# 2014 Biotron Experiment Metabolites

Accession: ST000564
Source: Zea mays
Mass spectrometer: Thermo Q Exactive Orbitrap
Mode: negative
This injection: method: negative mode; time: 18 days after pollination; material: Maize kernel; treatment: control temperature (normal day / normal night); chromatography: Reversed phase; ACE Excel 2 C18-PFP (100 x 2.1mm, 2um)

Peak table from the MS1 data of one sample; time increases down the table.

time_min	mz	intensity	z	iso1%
6.74	286.0906	3.3e5	1	6
6.74	354.0777	9.7e4	-	-
6.75	287.0876	7.0e4	-	-
6.75	241.0830	3.6e4	-	-
6.77	113.0170	3.9e4	-	-
6.78	92.0066	1.8e5	-	-
6.80	306.0938	4.8e4	-	-
6.80	78.9585	3.7e4	-	-
6.80	246.0978	5.9e4	-	-
6.80	112.9725	5.3e4	-	-
6.81	149.0274	4.0e4	-	-
6.81	146.9610	1.8e5	-	-
6.81	83.0245	1.5e5	-	-
6.82	430.1127	1.3e5	1	24
6.83	111.0086	1.4e5	-	-
6.83	498.0999	3.5e4	-	-
6.83	112.9537	3.9e4	-	-
6.84	382.5497	1.1e5	2	30
6.84	225.0879	6.2e4	-	-
6.84	296.1000	3.5e4	-	-
6.84	111.0086	1.7e5	-	-
6.84	152.0351	3.5e4	-	-
6.85	255.0121	7.6e4	-	-
6.85	260.8730	6.4e4	-	-
6.85	187.0247	5.7e4	-	-
6.85	116.0351	3.6e4	-	-
6.86	143.0349	3.1e5	1	8
6.87	96.9597	2.2e5	-	-
6.87	232.9444	2.1e5	-	-
6.87	129.0558	1.1e5	-	-
6.87	112.9822	9.3e4	-	-
6.92	141.0306	5.0e4	-	-
6.92	377.1084	4.2e4	-	-
6.95	146.9610	1.7e5	-	-
6.95	215.0494	4.1e4	-	-
6.96	111.0087	5.5e4	-	-
6.96	120.0124	4.1e4	-	-
6.96	75.0081	1.5e5	-	-
6.99	112.9723	5.5e4	-	-
6.99	91.0126	4.0e4	-	-
7.00	233.1031	4.1e4	-	-
7.01	124.9835	4.4e4	-	-
7.02	101.0242	6.6e4	-	-
7.02	311.0809	4.9e4	-	-
7.06	186.9295	6.4e4	-	-
7.07	471.1355	8.4e4	1	25
7.07	189.0768	8.2e4	-	-
7.07	309.1089	4.9e4	-	-
7.07	113.0168	4.1e4	-	-
7.07	300.9319	3.6e4	-	-
7.08	146.9610	1.7e5	-	-
7.09	401.1093	5.7e4	1	18
7.10	102.9486	5.8e4	-	-
7.10	113.0182	3.4e4	-	-
7.10	112.9540	4.1e4	-	-
7.11	96.9597	2.1e5	-	-
7.11	485.1867	5.2e4	-	-
7.11	136.9097	4.2e4	-	-
7.11	220.9655	3.7e4	-	-
7.11	120.0124	5.8e4	-	-
7.11	300.0906	3.5e4	-	-
7.14	248.9090	7.8e4	-	-
7.14	310.1153	3.5e4	-	-
7.14	431.1192	1.8e5	1	19
7.14	499.1073	5.3e4	1	18
7.14	368.0986	5.1e4	-	-
7.14	477.1252	4.7e4	-	-
7.15	101.0241	7.1e4	-	-
7.15	112.9727	5.8e4	-	-
7.16	145.0505	3.7e5	1	7
7.16	167.0324	8.0e4	-	-
7.16	235.0195	5.7e4	-	-
7.16	213.0378	4.8e4	-	-
7.16	233.1030	3.3e4	-	-
7.16	75.0081	1.3e5	-	-
7.16	189.0405	1.1e5	-	-
7.16	450.0879	5.4e4	1	20
7.17	382.0995	2.0e5	1	16
7.17	459.1098	2.0e5	-	-
7.17	329.0873	8.2e4	1	16
7.17	527.0960	6.3e4	1	24
7.17	381.0936	4.8e4	-	-
7.18	453.0918	6.1e4	-	-
7.18	521.0786	3.6e4	-	-
7.19	132.8678	2.8e5	-	-
7.19	460.1130	3.5e4	-	-
7.20	403.5548	1.2e5	-	-
7.20	158.0821	7.3e4	-	-
7.20	113.0178	3.7e4	-	-
7.20	96.9597	2.1e5	-	-
7.22	198.8941	8.2e4	-	-
7.22	261.0069	3.9e4	-	-
7.23	184.0613	1.8e5	1	11
7.23	314.0700	4.9e4	-	-
7.23	339.1193	4.9e4	-	-
7.23	180.9236	3.6e4	-	-
7.23	486.6706	4.3e4	2	41
7.24	381.0796	4.0e5	1	17
7.24	449.0683	1.2e5	1	23
7.24	461.1304	1.2e5	1	21
